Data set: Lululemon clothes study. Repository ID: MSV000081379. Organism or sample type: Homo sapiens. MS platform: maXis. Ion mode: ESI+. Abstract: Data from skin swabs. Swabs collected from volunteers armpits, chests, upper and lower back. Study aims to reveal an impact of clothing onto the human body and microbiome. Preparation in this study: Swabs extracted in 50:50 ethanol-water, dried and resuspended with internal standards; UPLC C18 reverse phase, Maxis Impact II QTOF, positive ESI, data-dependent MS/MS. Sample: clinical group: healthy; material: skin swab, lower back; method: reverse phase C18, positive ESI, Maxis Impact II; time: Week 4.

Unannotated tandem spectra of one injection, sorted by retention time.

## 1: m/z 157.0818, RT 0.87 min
95.0775 (I=26);
125.0044 (I=23);
141.0542 (I=23);
142.9748 (I=12);
145.0108 (I=13);
157.0847 (I=100)

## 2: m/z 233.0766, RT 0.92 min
128.0350 (I=17);
132.1026 (I=25);
133.0335 (I=30);
142.1258 (I=20);
146.0461 (I=16);
153.0916 (I=16);
168.9154 (I=20);
188.1194 (I=16);
190.9515 (I=18);
195.9817 (I=31);
205.0359 (I=15);
213.9216 (I=10);
217.0437 (I=11);
217.1053 (I=24);
225.1152 (I=30);
233.0752 (I=100)

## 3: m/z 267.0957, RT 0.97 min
109.0646 (I=18);
124.0334 (I=23);
126.0912 (I=21);
139.0445 (I=19);
153.0204 (I=20);
161.1010 (I=9);
161.9920 (I=22);
169.0502 (I=18);
173.0534 (I=16);
176.9921 (I=17);
189.1234 (I=22);
194.0686 (I=19);
195.1159 (I=16);
214.1259 (I=26);
218.0780 (I=29);
222.1108 (I=11);
225.0199 (I=15);
229.0317 (I=18);
232.0737 (I=16);
233.1762 (I=22);
244.0313 (I=12);
245.0497 (I=22);
249.0626 (I=17);
249.1066 (I=16);
249.1569 (I=15);
251.1854 (I=22);
265.0280 (I=19);
267.0980 (I=100)

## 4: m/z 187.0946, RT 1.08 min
91.0549 (I=32);
115.0405 (I=74);
116.9645 (I=53);
126.0689 (I=82);
126.0913 (I=55);
129.9919 (I=100);
132.0388 (I=16);
141.0936 (I=89);
142.9988 (I=76);
145.0518 (I=76);
146.0577 (I=76);
169.0867 (I=76);
171.1021 (I=95);
179.0861 (I=92);
187.0954 (I=68)

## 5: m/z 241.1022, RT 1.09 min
113.0605 (I=23);
143.1036 (I=31);
156.0681 (I=11);
159.0778 (I=25);
181.0859 (I=25);
183.0818 (I=27);
183.1006 (I=21);
186.0171 (I=19);
193.8940 (I=5);
222.9666 (I=14);
223.0290 (I=19);
223.0915 (I=22);
224.1636 (I=15);
235.0992 (I=13);
241.1028 (I=100)

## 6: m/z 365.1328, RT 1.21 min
89.0629 (I=20);
106.0472 (I=22);
130.0666 (I=16);
136.0782 (I=16);
157.0620 (I=20);
157.0820 (I=31);
167.0622 (I=16);
181.0875 (I=13);
183.0976 (I=15);
188.0706 (I=28);
196.0794 (I=14);
205.0927 (I=17);
207.0628 (I=14);
225.1183 (I=13);
229.0978 (I=13);
236.8701 (I=19);
241.2176 (I=18);
243.0956 (I=16);
249.0686 (I=13);
252.1013 (I=15);
277.1624 (I=16);
300.9425 (I=12);
314.9519 (I=16);
330.9516 (I=13);
352.0811 (I=16);
353.1057 (I=19);
363.1705 (I=13);
365.1378 (I=100)

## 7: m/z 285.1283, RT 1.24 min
113.0603 (I=100);
124.9866 (I=29);
139.1150 (I=36);
155.0792 (I=30);
159.0751 (I=22);
183.1165 (I=40);
229.8098 (I=24);
241.0260 (I=17);
244.0623 (I=28);
245.0215 (I=22);
248.1299 (I=36);
257.0805 (I=18);
259.0416 (I=28);
266.1476 (I=35);
266.9702 (I=20);
267.1426 (I=24);
281.7800 (I=18)

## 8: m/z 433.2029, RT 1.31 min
123.0812 (I=19);
132.0842 (I=18);
146.0605 (I=20);
170.0560 (I=28);
176.1053 (I=15);
188.0701 (I=100);
188.1138 (I=13);
188.1438 (I=21);
189.0751 (I=15);
190.0828 (I=16);
193.0818 (I=13);
205.0960 (I=99);
206.1015 (I=46);
221.0105 (I=17);
229.1246 (I=29);
241.1617 (I=13);
245.0336 (I=17);
247.1298 (I=13);
257.0418 (I=20);
259.1823 (I=15);
287.0760 (I=18);
303.0498 (I=15);
354.1689 (I=15);
356.9326 (I=15);
365.1361 (I=21);
389.1421 (I=23);
403.0013 (I=14);
409.1371 (I=13)

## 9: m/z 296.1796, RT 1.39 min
103.0638 (I=6);
113.0918 (I=6);
142.0781 (I=4);
150.9184 (I=7);
158.0215 (I=6);
165.1829 (I=6);
174.0392 (I=5);
182.0746 (I=6);
182.8251 (I=6);
183.0984 (I=100);
183.1241 (I=9);
184.1022 (I=11);
185.1102 (I=5);
187.0498 (I=4);
187.9361 (I=2);
192.0011 (I=6);
203.0897 (I=4);
205.1296 (I=6);
225.0670 (I=7);
239.1246 (I=5);
256.0559 (I=7);
278.1207 (I=4);
281.1378 (I=3);
285.0648 (I=3)

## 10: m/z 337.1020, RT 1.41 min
120.0795 (I=25);
137.0763 (I=13);
143.1078 (I=14);
165.0934 (I=21);
168.9487 (I=25);
178.0821 (I=13);
179.0561 (I=4);
181.0576 (I=13);
183.0986 (I=17);
190.0853 (I=13);
206.0920 (I=30);
217.1402 (I=16);
223.0965 (I=17);
225.1059 (I=17);
229.1184 (I=23);
238.0111 (I=11);
255.0277 (I=17);
276.9496 (I=16);
290.0833 (I=13);
318.1152 (I=21);
321.0380 (I=20);
321.1986 (I=12);
335.1923 (I=8);
337.1046 (I=100)

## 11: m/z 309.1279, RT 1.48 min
120.0819 (I=8);
139.0492 (I=6);
143.0986 (I=7);
156.0902 (I=13);
167.1085 (I=10);
169.0423 (I=14);
177.8354 (I=7);
183.1030 (I=8);
191.0424 (I=7);
197.0762 (I=8);
211.9920 (I=9);
229.1159 (I=7);
233.0757 (I=5);
249.0403 (I=7);
249.1472 (I=8);
251.0904 (I=5);
252.9811 (I=8);
283.0249 (I=2);
290.0534 (I=4);
291.0819 (I=7);
302.0975 (I=10);
307.1897 (I=9);
309.1303 (I=100)

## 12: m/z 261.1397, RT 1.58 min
113.0534 (I=16);
117.0870 (I=15);
132.1048 (I=37);
132.1300 (I=20);
155.0864 (I=16);
156.9870 (I=19);
157.1417 (I=15);
160.0937 (I=17);
165.0475 (I=32);
165.9929 (I=20);
170.1183 (I=17);
177.0447 (I=25);
208.1817 (I=18);
209.0100 (I=17);
218.1128 (I=17);
221.0490 (I=16);
227.0554 (I=17);
227.1725 (I=29);
232.0839 (I=27);
234.0585 (I=21);
243.0550 (I=13);
243.0829 (I=19);
244.2300 (I=15);
245.0486 (I=21);
245.0876 (I=23);
245.1147 (I=29);
246.1134 (I=20);
261.1426 (I=100)

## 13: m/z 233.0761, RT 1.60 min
133.1025 (I=60);
146.0558 (I=100);
157.1219 (I=65);
173.0872 (I=75);
180.9615 (I=15);
188.1140 (I=55);
193.0432 (I=60);
205.9181 (I=78);
215.1322 (I=47);
216.1469 (I=40)

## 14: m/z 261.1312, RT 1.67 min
102.0898 (I=13);
105.0323 (I=12);
116.0656 (I=16);
128.0710 (I=12);
128.1071 (I=18);
130.0506 (I=12);
132.1101 (I=17);
133.0840 (I=14);
144.0864 (I=16);
184.1472 (I=13);
189.0437 (I=13);
191.1386 (I=11);
196.0402 (I=8);
197.0452 (I=7);
203.0815 (I=18);
210.9898 (I=11);
235.0864 (I=13);
237.0661 (I=11);
243.0416 (I=11);
245.0912 (I=15);
256.0881 (I=14);
261.1326 (I=100)

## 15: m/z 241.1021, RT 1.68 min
121.0658 (I=51);
151.0385 (I=82);
153.0940 (I=100);
161.1285 (I=79);
179.0670 (I=100);
181.0150 (I=41);
181.0552 (I=72);
181.0847 (I=56);
183.0974 (I=51);
197.0844 (I=74);
211.1402 (I=62);
218.0482 (I=95);
219.0374 (I=69);
219.1317 (I=49);
239.0510 (I=38)

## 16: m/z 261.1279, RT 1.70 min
101.0564 (I=14);
101.1385 (I=3);
108.0894 (I=15);
113.0605 (I=15);
175.1240 (I=8);
178.0270 (I=8);
188.0733 (I=22);
217.0706 (I=10);
219.0851 (I=12);
219.1116 (I=8);
221.0348 (I=12);
226.0938 (I=23);
245.0686 (I=9);
261.1300 (I=100)

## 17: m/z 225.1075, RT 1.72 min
90.9011 (I=4);
108.0666 (I=20);
121.0596 (I=23);
130.0827 (I=17);
135.0767 (I=23);
136.0692 (I=19);
141.9553 (I=12);
149.1311 (I=18);
152.0465 (I=19);
158.9673 (I=20);
159.0929 (I=16);
163.0788 (I=19);
167.1243 (I=15);
170.0253 (I=17);
182.9874 (I=22);
185.0866 (I=16);
188.9921 (I=10);
207.1032 (I=21);
207.9582 (I=17);
209.0567 (I=12);
209.0768 (I=12);
225.1106 (I=100)

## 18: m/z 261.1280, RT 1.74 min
113.0583 (I=6);
146.0776 (I=10);
163.0252 (I=7);
174.0214 (I=9);
187.1131 (I=11);
200.0876 (I=10);
207.1117 (I=8);
214.0763 (I=9);
219.1144 (I=6);
243.1238 (I=9);
246.0358 (I=6);
254.0784 (I=10);
261.1291 (I=100)

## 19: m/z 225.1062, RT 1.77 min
127.1129 (I=28);
129.1032 (I=24);
141.9551 (I=20);
150.0662 (I=31);
168.0470 (I=36);
177.9816 (I=29);
184.9753 (I=20);
189.1234 (I=15);
207.1030 (I=15);
225.1100 (I=100)

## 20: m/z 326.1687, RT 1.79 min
95.0601 (I=11);
109.0709 (I=15);
110.0715 (I=15);
112.0885 (I=12);
156.0793 (I=15);
159.0727 (I=12);
160.0865 (I=14);
166.0369 (I=14);
197.0820 (I=12);
203.1528 (I=11);
204.0394 (I=14);
205.0077 (I=12);
213.1100 (I=15);
236.1264 (I=14);
236.1721 (I=11);
237.1248 (I=12);
245.1277 (I=12);
246.1639 (I=15);
264.1677 (I=14);
281.0720 (I=12);
281.1454 (I=13);
300.0348 (I=12);
306.1428 (I=12);
307.1551 (I=12);
309.1267 (I=13);
309.1512 (I=15);
324.1993 (I=12);
326.1708 (I=100)

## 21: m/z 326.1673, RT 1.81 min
95.0582 (I=7);
111.0704 (I=7);
127.1175 (I=5);
129.0871 (I=8);
152.0489 (I=5);
153.1092 (I=7);
156.0757 (I=11);
165.0556 (I=7);
165.1031 (I=7);
166.0880 (I=8);
168.0394 (I=5);
169.0840 (I=5);
176.0820 (I=5);
177.0002 (I=5);
182.0780 (I=6);
207.1519 (I=7);
236.0957 (I=10);
238.1841 (I=6);
264.1678 (I=8);
265.1514 (I=6);
267.1560 (I=5);
282.1750 (I=9);
286.9520 (I=7);
295.0747 (I=6);
308.1333 (I=5);
312.1173 (I=8);
315.8968 (I=8);
326.1719 (I=100)

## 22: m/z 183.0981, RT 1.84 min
83.0469 (I=18);
95.0843 (I=17);
100.0738 (I=14);
109.0584 (I=17);
109.1000 (I=18);
113.9664 (I=19);
120.9828 (I=16);
123.0462 (I=18);
123.0837 (I=38);
124.0445 (I=22);
130.9677 (I=11);
131.9724 (I=14);
134.0463 (I=22);
137.0605 (I=20);
140.0468 (I=14);
141.9599 (I=20);
144.0413 (I=13);
148.9802 (I=33);
159.9404 (I=16);
159.9681 (I=45);
161.9717 (I=23);
166.9619 (I=16);
167.0701 (I=16);
171.0681 (I=16);
177.9764 (I=17);
180.0333 (I=12);
181.0636 (I=24);
183.1014 (I=100)

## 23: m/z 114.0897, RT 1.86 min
113.0796 (I=7);
113.0986 (I=11);
114.0928 (I=100);
114.1196 (I=14)

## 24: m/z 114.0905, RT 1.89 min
113.0558 (I=12);
114.0238 (I=6);
114.0914 (I=100)

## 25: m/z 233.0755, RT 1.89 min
81.0716 (I=17);
131.0839 (I=19);
155.1090 (I=12);
156.0778 (I=19);
158.0470 (I=12);
161.0959 (I=12);
176.0765 (I=15);
179.1099 (I=10);
185.1216 (I=11);
192.7751 (I=6);
198.0756 (I=17);
198.1177 (I=15);
199.1955 (I=4);
202.0699 (I=13);
203.0676 (I=14);
207.0285 (I=11);
209.0276 (I=16);
211.0798 (I=13);
212.0734 (I=19);
212.9181 (I=3);
215.0040 (I=9);
217.0733 (I=13);
219.1202 (I=10);
225.0647 (I=15);
229.9457 (I=9);
233.0771 (I=100)

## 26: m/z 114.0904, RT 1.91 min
97.0666 (I=23);
97.1019 (I=20);
114.0932 (I=100)

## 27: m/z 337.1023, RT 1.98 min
101.0581 (I=14);
121.0658 (I=13);
123.0827 (I=18);
129.0668 (I=11);
129.1007 (I=11);
136.0758 (I=12);
151.0434 (I=16);
159.0774 (I=12);
173.0845 (I=10);
174.0132 (I=11);
207.0683 (I=10);
210.0536 (I=13);
223.0978 (I=23);
223.1890 (I=11);
224.1063 (I=12);
226.9654 (I=20);
241.1092 (I=12);
258.1382 (I=13);
260.0583 (I=10);
265.1021 (I=14);
296.2142 (I=13);
305.1613 (I=13);
320.1042 (I=10);
321.0562 (I=11);
321.1526 (I=15);
334.7990 (I=16);
335.1791 (I=12);
337.1058 (I=100)

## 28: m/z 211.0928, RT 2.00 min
105.0731 (I=56);
116.0034 (I=73);
135.0741 (I=60);
145.0802 (I=58);
149.0611 (I=100);
167.0620 (I=44);
169.0629 (I=47);
169.0965 (I=40);
187.0855 (I=53);
193.1455 (I=31);
195.0015 (I=76);
211.0956 (I=60)

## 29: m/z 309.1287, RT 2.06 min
83.0486 (I=6);
103.0478 (I=6);
124.0864 (I=7);
156.0304 (I=6);
157.0769 (I=7);
179.0378 (I=6);
188.0675 (I=6);
196.1072 (I=6);
197.0705 (I=8);
207.0856 (I=7);
207.1086 (I=8);
215.0211 (I=7);
227.0586 (I=8);
227.0916 (I=8);
244.1524 (I=8);
244.7564 (I=9);
245.0712 (I=7);
250.0658 (I=7);
258.8524 (I=6);
264.0754 (I=6);
266.0792 (I=7);
266.1799 (I=6);
275.2030 (I=7);
290.0212 (I=6);
290.0940 (I=8);
299.1383 (I=6);
307.1262 (I=7);
309.1310 (I=100)

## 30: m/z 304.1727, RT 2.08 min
113.0613 (I=20);
123.0770 (I=19);
125.1358 (I=25);
129.1099 (I=19);
137.0609 (I=100);
138.0589 (I=22);
139.0494 (I=17);
152.0414 (I=17);
161.1262 (I=16);
165.1066 (I=17);
179.0619 (I=23);
181.0494 (I=20);
189.0548 (I=19);
197.1154 (I=21);
198.0643 (I=19);
200.0902 (I=17);
202.0585 (I=24);
204.9847 (I=16);
205.0817 (I=23);
213.0924 (I=25);
227.8847 (I=21);
253.1617 (I=18);
258.0649 (I=20);
267.1198 (I=22);
275.0810 (I=19);
285.1060 (I=24);
293.0867 (I=21);
300.2210 (I=17)

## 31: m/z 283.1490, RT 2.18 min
84.0443 (I=16);
124.9910 (I=18);
133.0703 (I=13);
153.0547 (I=13);
163.0733 (I=11);
183.1029 (I=18);
184.0608 (I=14);
195.0155 (I=19);
199.1138 (I=16);
209.0879 (I=26);
219.0345 (I=21);
225.9796 (I=18);
237.1092 (I=18);
247.1112 (I=17);
251.0809 (I=23);
253.0792 (I=14);
259.0735 (I=15);
263.0473 (I=13);
263.0893 (I=16);
265.1444 (I=12);
266.0434 (I=14);
266.1084 (I=16);
267.1587 (I=19);
269.1676 (I=24);
273.0434 (I=23);
274.2458 (I=20);
281.0081 (I=16);
283.1525 (I=100)

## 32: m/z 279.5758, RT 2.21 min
98.9731 (I=16);
99.0465 (I=15);
126.0599 (I=13);
138.0648 (I=16);
156.9549 (I=12);
170.0590 (I=12);
170.9926 (I=20);
178.0668 (I=15);
183.0628 (I=14);
184.0746 (I=14);
187.0260 (I=17);
191.0812 (I=12);
211.0452 (I=16);
219.0172 (I=13);
223.0505 (I=17);
225.0020 (I=16);
244.0625 (I=12);
247.0145 (I=13);
257.1031 (I=13);
259.0739 (I=21);
262.0774 (I=16);
263.1410 (I=13);
267.0224 (I=12);
268.0713 (I=100);
269.0725 (I=20);
274.0352 (I=13);
277.0776 (I=52);
278.0752 (I=13)

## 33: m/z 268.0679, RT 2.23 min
97.0312 (I=78);
112.1264 (I=35);
123.0439 (I=48);
155.9758 (I=48);
156.0778 (I=76);
157.1020 (I=43);
165.1296 (I=41);
169.1097 (I=57);
173.0900 (I=67);
191.1113 (I=61);
193.0433 (I=100);
193.0821 (I=48);
196.0655 (I=65);
197.0762 (I=46);
207.1374 (I=37);
209.1147 (I=96);
210.1087 (I=67);
224.1096 (I=67);
232.0674 (I=80);
247.0926 (I=46);
249.1441 (I=37);
249.1661 (I=67);
250.1006 (I=37);
253.0730 (I=39);
259.0704 (I=59);
259.2211 (I=43);
266.2060 (I=41);
268.0646 (I=89)

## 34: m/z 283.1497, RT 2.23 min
85.0496 (I=16);
99.0464 (I=22);
114.0642 (I=19);
121.0988 (I=17);
129.0896 (I=18);
143.0748 (I=18);
156.0803 (I=22);
169.0786 (I=16);
181.0849 (I=21);
196.0404 (I=25);
197.1322 (I=18);
197.1825 (I=19);
206.1268 (I=20);
208.0699 (I=16);
222.9960 (I=19);
225.0497 (I=16);
231.1370 (I=16);
243.1385 (I=17);
243.1733 (I=18);
259.0640 (I=29);
265.0765 (I=18);
265.0992 (I=21);
265.1343 (I=16);
266.1002 (I=22);
266.1638 (I=16);
267.1524 (I=18);
281.1419 (I=19);
283.1528 (I=100)

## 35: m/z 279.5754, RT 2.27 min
98.9679 (I=13);
121.0526 (I=14);
127.0408 (I=13);
140.9883 (I=23);
141.9951 (I=14);
148.9968 (I=13);
167.0705 (I=19);
169.0485 (I=20);
170.0560 (I=17);
176.0391 (I=15);
177.0322 (I=15);
177.0578 (I=13);
184.0659 (I=13);
185.0788 (I=40);
186.0771 (I=18);
195.0779 (I=13);
207.0165 (I=21);
213.0455 (I=15);
216.0382 (I=16);
235.0953 (I=25);
241.0367 (I=13);
241.0564 (I=15);
251.0821 (I=20);
259.0634 (I=26);
259.2622 (I=16);
263.0895 (I=14);
268.0682 (I=100);
277.0760 (I=45)

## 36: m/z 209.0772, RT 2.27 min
97.0624 (I=12);
105.0274 (I=15);
117.0933 (I=12);
123.0281 (I=9);
133.1000 (I=8);
147.0802 (I=13);
149.0406 (I=13);
149.0625 (I=13);
149.1013 (I=11);
153.0125 (I=10);
153.0939 (I=9);
164.0919 (I=11);
166.0623 (I=12);
169.1197 (I=11);
170.0611 (I=18);
172.9743 (I=6);
178.0609 (I=7);
179.0215 (I=6);
185.1130 (I=12);
194.0544 (I=9);
195.0566 (I=14);
209.0777 (I=100)

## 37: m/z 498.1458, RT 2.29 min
84.0425 (I=43);
87.1004 (I=66);
120.0829 (I=42);
130.1074 (I=45);
170.0535 (I=49);
181.0874 (I=41);
185.0795 (I=97);
197.0872 (I=43);
201.0800 (I=53);
209.0756 (I=71);
214.0410 (I=42);
227.0930 (I=100);
251.1260 (I=99);
257.1378 (I=45);
259.0799 (I=41);
268.0658 (I=50);
269.1418 (I=42);
282.1036 (I=51);
283.1512 (I=45);
299.1183 (I=75);
310.0408 (I=45);
317.1252 (I=80);
326.1865 (I=53);
355.6586 (I=43);
391.1288 (I=54);
440.2071 (I=42);
495.0037 (I=42);
498.1487 (I=75)

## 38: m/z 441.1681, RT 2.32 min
105.0100 (I=28);
115.0874 (I=33);
120.0667 (I=24);
151.0412 (I=21);
179.1418 (I=26);
181.0849 (I=26);
215.1201 (I=31);
215.1275 (I=26);
217.0967 (I=23);
225.1094 (I=21);
241.1435 (I=24);
251.1242 (I=57);
275.0744 (I=25);
276.0760 (I=21);
284.0981 (I=21);
286.0516 (I=24);
298.0511 (I=24);
303.0866 (I=42);
307.1549 (I=28);
323.0974 (I=29);
333.0054 (I=23);
368.9214 (I=24);
390.1057 (I=24);
391.0346 (I=24);
426.1652 (I=22);
437.1917 (I=22);
439.1969 (I=20);
441.1734 (I=100)

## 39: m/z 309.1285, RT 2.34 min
97.0666 (I=6);
110.0673 (I=6);
117.0915 (I=6);
121.0398 (I=5);
139.0547 (I=8);
143.0964 (I=4);
158.0796 (I=5);
159.0752 (I=6);
168.0522 (I=4);
170.9952 (I=5);
199.1281 (I=5);
205.0676 (I=6);
217.1731 (I=4);
222.0781 (I=6);
237.0604 (I=6);
241.1282 (I=6);
245.1308 (I=5);
246.1327 (I=5);
247.1460 (I=6);
251.1443 (I=4);
263.0993 (I=4);
265.7970 (I=4);
284.9380 (I=4);
287.9918 (I=6);
292.1978 (I=6);
306.8445 (I=4);
307.1281 (I=10);
309.1293 (I=100)

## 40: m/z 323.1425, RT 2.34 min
139.0775 (I=15);
174.1055 (I=14);
175.1145 (I=16);
179.1153 (I=13);
181.0743 (I=22);
185.1298 (I=17);
193.1403 (I=23);
194.0769 (I=12);
205.9355 (I=19);
231.0282 (I=13);
233.0881 (I=13);
236.0956 (I=15);
244.1371 (I=20);
260.1487 (I=13);
263.1332 (I=17);
265.1286 (I=14);
270.8336 (I=14);
276.1193 (I=16);
279.1522 (I=14);
279.2386 (I=12);
288.2014 (I=15);
289.0608 (I=16);
292.1297 (I=16);
301.0983 (I=16);
307.1524 (I=14);
307.1935 (I=15);
320.1155 (I=19);
323.1464 (I=100)

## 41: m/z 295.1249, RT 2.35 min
97.0646 (I=23);
139.0494 (I=23);
140.0505 (I=30);
152.9834 (I=15);
157.1171 (I=20);
158.9973 (I=24);
171.1150 (I=19);
181.0502 (I=20);
185.0269 (I=15);
187.0941 (I=16);
194.9796 (I=24);
195.0714 (I=14);
209.0565 (I=19);
215.0214 (I=22);
215.1207 (I=18);
218.0692 (I=18);
227.1099 (I=19);
235.0502 (I=17);
236.1629 (I=15);
240.1273 (I=15);
251.1159 (I=15);
263.0864 (I=21);
267.1070 (I=23);
277.0864 (I=15);
277.1343 (I=19);
279.0789 (I=15);
288.1913 (I=18);
295.1266 (I=100)

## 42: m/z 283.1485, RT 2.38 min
120.0690 (I=34);
132.0961 (I=31);
139.0481 (I=37);
141.0906 (I=30);
143.0322 (I=41);
147.1170 (I=34);
156.0780 (I=34);
159.0778 (I=33);
191.1034 (I=34);
191.1226 (I=31);
195.0715 (I=28);
205.1191 (I=69);
209.1201 (I=100);
216.9679 (I=31);
220.1092 (I=31);
223.1361 (I=29);
241.0449 (I=28);
243.1305 (I=42);
247.1024 (I=30);
247.1243 (I=36);
257.0714 (I=28);
261.0588 (I=38);
264.0792 (I=29);
265.1426 (I=31);
266.1402 (I=49);
267.1624 (I=34);
273.7585 (I=47);
281.1290 (I=34)

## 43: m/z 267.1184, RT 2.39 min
82.0248 (I=8);
100.0778 (I=12);
105.0347 (I=12);
109.0689 (I=9);
115.1132 (I=9);
123.0419 (I=14);
135.0814 (I=8);
144.1083 (I=12);
148.9755 (I=12);
149.0654 (I=10);
152.0318 (I=10);
159.1155 (I=11);
161.0557 (I=10);
171.0318 (I=9);
171.1316 (I=15);
173.1007 (I=10);
174.1004 (I=10);
185.0785 (I=9);
209.0740 (I=10);
209.1172 (I=12);
221.0438 (I=9);
225.0470 (I=14);
231.0920 (I=10);
242.9595 (I=12);
249.1100 (I=12);
261.0635 (I=12);
265.0996 (I=9);
267.1199 (I=100)

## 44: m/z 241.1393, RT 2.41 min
125.0541 (I=32);
125.0979 (I=20);
149.0940 (I=27);
154.9552 (I=18);
158.9972 (I=30);
159.0726 (I=38);
161.1312 (I=25);
163.1116 (I=21);
165.0938 (I=23);
169.0760 (I=16);
171.0680 (I=24);
173.0768 (I=20);
174.9578 (I=23);
176.9019 (I=37);
191.0094 (I=32);
192.9797 (I=24);
194.0129 (I=20);
195.0212 (I=17);
195.1003 (I=22);
197.1349 (I=19);
207.1266 (I=25);
216.9705 (I=24);
221.1115 (I=22);
222.0870 (I=30);
223.1327 (I=24);
225.0406 (I=19);
225.0795 (I=21);
241.1413 (I=100)

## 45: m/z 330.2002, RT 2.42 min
109.0458 (I=16);
123.1190 (I=18);
130.1262 (I=18);
149.0588 (I=22);
159.0700 (I=22);
161.0807 (I=19);
165.1245 (I=17);
169.0583 (I=15);
169.0863 (I=16);
172.0879 (I=14);
172.1350 (I=100);
172.2081 (I=22);
172.9930 (I=14);
173.0821 (I=16);
173.1352 (I=15);
184.0420 (I=15);
184.0717 (I=24);
199.0633 (I=16);
202.1066 (I=15);
209.0765 (I=14);
211.0565 (I=14);
221.0197 (I=16);
238.1438 (I=15);
261.0583 (I=15);
272.9283 (I=28);
283.0718 (I=17);
289.0605 (I=16);
310.0515 (I=16)

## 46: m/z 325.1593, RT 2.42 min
85.0405 (I=22);
95.0464 (I=24);
98.9830 (I=26);
109.0694 (I=19);
113.0582 (I=24);
125.0979 (I=19);
131.0884 (I=18);
140.0538 (I=22);
156.0777 (I=22);
162.0527 (I=33);
168.1425 (I=20);
176.1082 (I=25);
183.0949 (I=18);
211.0797 (I=18);
227.0707 (I=29);
228.1192 (I=18);
230.1268 (I=18);
235.0470 (I=27);
244.0903 (I=28);
247.1333 (I=21);
275.0876 (I=32);
275.8841 (I=34);
289.1282 (I=29);
304.1849 (I=22);
305.1494 (I=31);
307.0445 (I=28);
323.1368 (I=21);
325.1609 (I=100)

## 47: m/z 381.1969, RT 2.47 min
99.0424 (I=16);
115.0723 (I=13);
115.0873 (I=11);
129.1031 (I=15);
174.0343 (I=13);
179.0698 (I=15);
181.0563 (I=16);
193.0875 (I=13);
200.0873 (I=13);
207.0598 (I=12);
207.1401 (I=15);
211.0899 (I=11);
216.9792 (I=12);
255.1013 (I=12);
281.0515 (I=20);
281.1150 (I=12);
293.2570 (I=19);
303.1090 (I=14);
319.1289 (I=21);
323.1437 (I=13);
324.1791 (I=19);
327.1368 (I=15);
338.1600 (I=11);
361.1366 (I=12);
362.0947 (I=14);
365.1996 (I=16);
379.1954 (I=20);
381.1945 (I=100)

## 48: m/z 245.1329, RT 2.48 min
102.0618 (I=8);
114.0664 (I=9);
119.0673 (I=5);
139.1128 (I=8);
144.1082 (I=7);
153.0869 (I=12);
160.0839 (I=12);
167.1062 (I=8);
184.1313 (I=10);
185.0486 (I=13);
197.0093 (I=10);
198.9568 (I=6);
199.1535 (I=8);
208.1362 (I=10);
209.1199 (I=6);
209.1430 (I=10);
211.0596 (I=10);
212.0822 (I=11);
217.0734 (I=13);
226.1506 (I=10);
227.0919 (I=14);
228.0834 (I=9);
229.1131 (I=12);
231.1584 (I=12);
245.1358 (I=100)

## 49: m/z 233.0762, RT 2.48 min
97.0646 (I=33);
138.9766 (I=16);
151.0535 (I=24);
162.9846 (I=23);
181.0582 (I=28);
183.0870 (I=22);
193.0490 (I=24);
207.0573 (I=21);
213.1159 (I=22);
215.0799 (I=21);
216.1326 (I=20);
217.0441 (I=12);
220.0617 (I=26);
222.0693 (I=19);
233.0754 (I=100)

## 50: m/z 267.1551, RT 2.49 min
99.0445 (I=8);
107.0896 (I=14);
113.0605 (I=11);
115.0405 (I=21);
149.1358 (I=13);
151.1147 (I=11);
168.0755 (I=11);
189.1481 (I=12);
202.1068 (I=15);
207.0967 (I=10);
209.1170 (I=9);
213.1304 (I=5);
221.0732 (I=6);
225.0349 (I=16);
231.0282 (I=12);
231.1563 (I=14);
235.0533 (I=9);
237.0267 (I=12);
240.0841 (I=18);
240.1212 (I=11);
241.1622 (I=10);
249.1178 (I=25);
250.1150 (I=8);
251.1223 (I=8);
256.0536 (I=11);
267.1554 (I=100)

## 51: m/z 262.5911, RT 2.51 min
131.0864 (I=29);
153.0157 (I=25);
155.0894 (I=26);
159.0126 (I=21);
159.0779 (I=24);
159.1030 (I=24);
166.0602 (I=30);
167.0729 (I=21);
173.0562 (I=26);
173.1034 (I=21);
174.0585 (I=28);
177.0070 (I=22);
185.1328 (I=22);
189.0060 (I=24);
203.0083 (I=24);
209.1547 (I=27);
224.1041 (I=26);
227.0704 (I=25);
229.1225 (I=43);
232.0861 (I=23);
235.1238 (I=22);
242.0799 (I=27);
245.0812 (I=23);
245.1436 (I=22);
247.1369 (I=39);
251.0532 (I=24);
251.0869 (I=100);
260.0968 (I=23)
